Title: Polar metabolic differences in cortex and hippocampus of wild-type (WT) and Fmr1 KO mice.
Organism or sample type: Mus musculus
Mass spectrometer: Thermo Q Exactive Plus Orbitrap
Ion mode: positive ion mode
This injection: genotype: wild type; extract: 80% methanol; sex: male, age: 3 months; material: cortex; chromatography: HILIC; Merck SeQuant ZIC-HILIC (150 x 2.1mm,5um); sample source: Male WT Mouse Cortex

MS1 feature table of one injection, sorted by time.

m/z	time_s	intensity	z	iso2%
266.966	664	1.3e5	-	-
259.021	664	9.9e4	-	-
215.154	665	4.9e5	-	-
152.057	665	3.5e5	-	-
124.041	665	6.2e4	-	-
883.628	666	1.6e5	-	-
934.165	668	3.8e5	-	-
800.524	668	1.6e5	-	-
841.397	668	1.3e5	-	-
931.218	668	1.3e5	-	-
991.174	668	1.2e5	-	-
883.052	668	1.2e5	-	-
338.030	669	4.8e5	-	-
840.349	669	3.5e5	-	-
885.052	669	2.8e5	-	-
986.055	669	2.0e5	-	-
989.760	669	2.0e5	-	-
934.664	669	1.7e5	-	-
987.996	669	1.7e5	-	-
883.578	669	1.6e5	-	-
800.619	669	1.5e5	-	-
986.876	669	1.4e5	-	-
934.498	669	1.4e5	-	-
984.469	669	1.3e5	-	-
360.012	669	6.3e4	-	-
884.999	671	3.8e5	-	-
932.831	671	3.2e5	-	-
932.942	671	2.6e5	-	-
932.552	671	1.9e5	3	-
936.110	671	1.6e5	-	-
984.231	671	1.1e5	-	-
985.290	671	1.0e5	-	-
991.470	671	9.5e4	-	-
931.889	671	7.1e4	-	-
128.107	671	5.7e4	-	-
840.499	672	3.4e5	-	-
987.468	672	2.0e5	-	-
931.163	672	1.9e5	-	-
256.030	672	1.8e5	-	-
935.996	672	1.7e5	-	-
